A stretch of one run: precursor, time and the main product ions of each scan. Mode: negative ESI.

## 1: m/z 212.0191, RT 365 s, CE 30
[92.0493, 240]
[134.0268, 67]
[136.0425, 219]
[141.0005, 306]
[146.0965, 461]
[148.1122, 1000]
[156.0115, 205]

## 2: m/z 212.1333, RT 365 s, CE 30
[92.0494, 311]
[136.0428, 208]
[141.0005, 322]
[146.0966, 485]
[148.1122, 1000]
[156.0116, 207]

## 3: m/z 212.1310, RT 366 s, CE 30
[92.0493, 289]
[136.0428, 209]
[141.0005, 324]
[146.0964, 445]
[148.1122, 1000]
[156.0115, 205]
[212.1350, 80]

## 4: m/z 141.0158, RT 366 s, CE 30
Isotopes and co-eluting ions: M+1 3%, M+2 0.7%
[78.7408, 764]
[82.6532, 626]
[83.3721, 643]
[109.6690, 673]
[141.0193, 1000]

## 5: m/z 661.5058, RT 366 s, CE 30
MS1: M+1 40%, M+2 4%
[304.2566, 1000]
[437.1835, 695]
[440.3990, 666]
[522.2592, 789]
[626.7513, 688]

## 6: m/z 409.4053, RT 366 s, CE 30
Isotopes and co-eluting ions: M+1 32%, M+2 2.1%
[102.3484, 12]
[391.2356, 6]
[409.4056, 1000]

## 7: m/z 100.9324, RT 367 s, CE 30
[73.6405, 13]
[92.7077, 14]
[100.9324, 1000]

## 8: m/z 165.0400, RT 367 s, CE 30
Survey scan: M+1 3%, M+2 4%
[74.9895, 37]
[91.0205, 26]
[93.0002, 23]
[149.0086, 1000]
[165.0401, 319]

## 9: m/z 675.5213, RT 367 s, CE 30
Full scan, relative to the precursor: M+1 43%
[77.3083, 1000]
[78.0237, 779]
[87.3957, 837]
[101.3883, 896]

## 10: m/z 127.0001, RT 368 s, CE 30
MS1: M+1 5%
[73.4893, 1000]

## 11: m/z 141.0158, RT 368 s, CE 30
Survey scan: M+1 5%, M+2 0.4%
[106.2136, 224]
[122.7978, 268]
[124.4379, 271]
[141.0196, 1000]

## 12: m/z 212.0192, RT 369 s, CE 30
[92.0493, 284]
[136.0428, 200]
[141.0005, 278]
[146.0966, 418]
[148.1122, 1000]
[156.0115, 184]

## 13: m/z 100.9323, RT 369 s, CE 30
[70.2260, 13]
[89.8062, 14]
[96.4107, 13]
[100.9323, 1000]

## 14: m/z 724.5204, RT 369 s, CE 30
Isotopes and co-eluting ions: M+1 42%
[100.9324, 336]
[115.9195, 1000]
[158.9745, 444]

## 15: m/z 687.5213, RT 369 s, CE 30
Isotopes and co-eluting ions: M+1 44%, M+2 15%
[170.8159, 818]
[196.0605, 791]
[341.8000, 722]
[611.1950, 1000]
[615.8073, 810]

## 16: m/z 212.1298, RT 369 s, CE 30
[92.0493, 317]
[134.0270, 55]
[136.0427, 209]
[141.0005, 305]
[146.0965, 494]
[148.1122, 1000]
[156.0115, 242]

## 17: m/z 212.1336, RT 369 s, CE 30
[92.0493, 290]
[134.0267, 58]
[136.0426, 222]
[141.0005, 309]
[146.0965, 480]
[148.1122, 1000]
[156.0117, 210]

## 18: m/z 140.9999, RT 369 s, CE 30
[80.9044, 840]
[93.0015, 1000]
[107.0712, 753]
[114.0087, 887]

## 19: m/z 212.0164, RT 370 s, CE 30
[92.0494, 275]
[136.0427, 226]
[141.0005, 306]
[146.0964, 464]
[148.1121, 1000]
[156.0116, 208]

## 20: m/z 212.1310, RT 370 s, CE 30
[92.0494, 273]
[134.0269, 68]
[136.0427, 226]
[141.0004, 340]
[146.0965, 472]
[148.1122, 1000]
[156.0117, 207]
[212.1349, 66]

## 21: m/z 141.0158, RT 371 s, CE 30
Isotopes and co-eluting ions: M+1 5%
[76.4816, 196]
[84.1293, 222]
[87.2509, 212]
[138.3930, 225]
[141.0195, 1000]

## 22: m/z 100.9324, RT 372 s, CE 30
[78.7250, 13]
[81.1770, 12]
[100.9323, 1000]

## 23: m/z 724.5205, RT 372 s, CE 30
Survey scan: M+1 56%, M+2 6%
[100.9324, 314]
[115.9195, 1000]
[158.9745, 434]
[304.2338, 22]
[627.2753, 21]

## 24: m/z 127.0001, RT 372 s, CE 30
[82.6126, 1000]

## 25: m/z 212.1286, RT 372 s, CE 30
[92.0493, 291]
[134.0271, 53]
[136.0426, 196]
[141.0005, 324]
[146.0965, 468]
[148.1122, 1000]
[156.0113, 210]

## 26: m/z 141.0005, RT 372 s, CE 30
[73.2538, 1000]

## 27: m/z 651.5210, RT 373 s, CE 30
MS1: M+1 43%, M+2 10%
[71.1028, 197]
[118.0327, 214]
[186.1694, 219]
[196.1783, 220]
[236.1281, 284]
[348.9252, 202]
[428.5167, 244]
[460.7868, 252]
[591.5579, 1000]
[615.1556, 228]

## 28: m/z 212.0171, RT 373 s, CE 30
[92.0494, 268]
[136.0426, 226]
[141.0005, 325]
[146.0965, 487]
[148.1122, 1000]
[156.0113, 216]

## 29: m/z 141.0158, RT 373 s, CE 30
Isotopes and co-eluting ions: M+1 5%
[100.6775, 553]
[108.8233, 601]
[128.8835, 632]
[141.0193, 1000]

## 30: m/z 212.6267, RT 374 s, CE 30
[92.0493, 465]
[93.0527, 148]
[134.0271, 92]
[136.0428, 355]
[137.0456, 81]
[141.0005, 540]
[142.0040, 148]
[146.0965, 520]
[147.0998, 368]
[148.1122, 1000]
[149.1156, 868]
[156.0118, 327]
[157.0144, 86]

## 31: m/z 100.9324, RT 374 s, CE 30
[76.0439, 10]
[100.9324, 1000]

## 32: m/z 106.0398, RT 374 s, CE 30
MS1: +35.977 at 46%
[73.7754, 35]
[101.3298, 34]
[106.0398, 1000]

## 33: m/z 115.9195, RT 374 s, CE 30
[89.0133, 688]
[99.0723, 141]
[99.9248, 177]
[101.1340, 143]
[112.1166, 134]
[115.9198, 1000]

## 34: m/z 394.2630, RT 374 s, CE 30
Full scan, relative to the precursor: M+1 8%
[86.6114, 690]
[94.1384, 671]
[97.1191, 669]
[133.1644, 742]
[133.4625, 792]
[220.6216, 1000]
[268.1717, 770]

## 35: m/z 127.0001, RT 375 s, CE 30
[72.9232, 799]
[76.5369, 751]
[76.7288, 872]
[107.3966, 770]
[107.7244, 1000]

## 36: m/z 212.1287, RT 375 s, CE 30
[92.0493, 321]
[134.0269, 69]
[136.0427, 246]
[141.0006, 334]
[146.0966, 449]
[148.1122, 1000]
[156.0116, 249]

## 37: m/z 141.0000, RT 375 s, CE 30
[100.9747, 977]
[120.9117, 1000]

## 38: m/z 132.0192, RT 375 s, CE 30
[73.0232, 228]
[77.0131, 1000]
[91.0290, 411]

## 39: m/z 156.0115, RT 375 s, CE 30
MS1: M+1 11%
[73.8923, 10]
[75.9651, 13]
[78.9721, 20]
[79.9799, 20]
[88.0186, 11]
[92.0493, 386]
[129.0444, 23]
[156.0116, 1000]

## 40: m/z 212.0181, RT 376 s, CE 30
[92.0493, 276]
[136.0427, 230]
[141.0005, 289]
[146.0966, 450]
[148.1122, 1000]
[156.0115, 184]

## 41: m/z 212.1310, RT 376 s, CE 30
[92.0493, 270]
[134.0267, 59]
[136.0429, 207]
[141.0004, 255]
[146.0966, 425]
[148.1122, 1000]
[156.0114, 175]

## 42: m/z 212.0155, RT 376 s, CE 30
[92.0494, 279]
[134.0271, 59]
[136.0428, 225]
[141.0005, 304]
[146.0964, 414]
[148.1122, 1000]
[156.0116, 222]

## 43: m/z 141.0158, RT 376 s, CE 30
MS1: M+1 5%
[110.7936, 243]
[141.0195, 1000]

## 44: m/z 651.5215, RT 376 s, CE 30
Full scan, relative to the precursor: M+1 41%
[236.0981, 70]
[336.3294, 144]
[337.3309, 248]
[591.5554, 1000]

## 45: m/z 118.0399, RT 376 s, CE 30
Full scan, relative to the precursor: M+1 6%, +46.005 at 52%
[91.0289, 579]
[118.0398, 1000]

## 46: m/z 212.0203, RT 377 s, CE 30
[92.0493, 250]
[134.0270, 62]
[136.0427, 190]
[141.0005, 276]
[146.0965, 440]
[148.1122, 1000]
[156.0114, 194]

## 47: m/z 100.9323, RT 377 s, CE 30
[99.9245, 818]
[100.9323, 1000]

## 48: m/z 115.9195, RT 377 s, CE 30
[88.9083, 100]
[89.0133, 760]
[99.9244, 149]
[115.9197, 1000]

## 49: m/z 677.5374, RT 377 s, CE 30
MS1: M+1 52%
[70.0615, 487]
[72.4883, 533]
[110.7530, 565]
[137.2807, 478]
[180.4671, 477]
[220.6219, 700]
[243.5016, 588]
[326.2159, 595]
[617.5724, 1000]

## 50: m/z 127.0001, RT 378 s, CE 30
[70.9019, 968]
[78.8954, 890]
[83.9797, 887]
[86.9507, 896]
[95.9953, 983]
[97.0429, 753]
[108.9952, 837]
[114.1119, 1000]
[121.0681, 796]

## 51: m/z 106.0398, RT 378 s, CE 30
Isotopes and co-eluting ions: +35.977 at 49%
[70.4801, 32]
[78.0464, 35]
[78.1259, 30]
[90.0086, 43]
[106.0399, 1000]

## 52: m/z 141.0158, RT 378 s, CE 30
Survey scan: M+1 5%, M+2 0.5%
[78.4926, 220]
[80.7091, 249]
[83.3672, 225]
[85.6141, 254]
[94.9844, 228]
[120.2157, 258]
[141.0196, 1000]

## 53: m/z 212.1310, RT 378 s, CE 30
[92.0493, 299]
[134.0272, 52]
[136.0426, 202]
[141.0004, 306]
[146.0965, 427]
[148.1122, 1000]
[156.0114, 201]

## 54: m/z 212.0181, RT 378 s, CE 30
[92.0493, 292]
[134.0269, 51]
[136.0426, 208]
[141.0005, 276]
[146.0966, 392]
[148.1122, 1000]
[156.0115, 212]

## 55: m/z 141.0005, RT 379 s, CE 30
[114.0087, 1000]
[139.0152, 545]

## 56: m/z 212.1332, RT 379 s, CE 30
[92.0493, 278]
[134.0268, 55]
[136.0426, 204]
[141.0005, 288]
[146.0965, 405]
[148.1122, 1000]
[156.0114, 191]

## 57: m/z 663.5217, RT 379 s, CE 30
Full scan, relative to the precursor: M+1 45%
[193.1911, 852]
[195.9157, 866]
[234.9763, 802]
[282.1036, 854]
[405.9714, 1000]

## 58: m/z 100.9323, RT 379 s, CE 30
[99.9246, 724]
[100.9324, 1000]

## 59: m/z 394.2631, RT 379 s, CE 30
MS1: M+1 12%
[100.9979, 560]
[102.1155, 513]
[219.2466, 1000]
[318.2761, 566]
[350.8655, 567]

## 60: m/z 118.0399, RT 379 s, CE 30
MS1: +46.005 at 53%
[91.0288, 554]
[118.0389, 1000]

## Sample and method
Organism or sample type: Homo sapiens
MS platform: Thermo Q Exactive HF hybrid Orbitrap
Mass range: lowmz
Method: reversed phase C18, negative mode
Time: 6 days
Genotype: HADHA mutant
Treatment: fatty acid supplementation
Material: iPSC-derived cardiomyocytes
Study: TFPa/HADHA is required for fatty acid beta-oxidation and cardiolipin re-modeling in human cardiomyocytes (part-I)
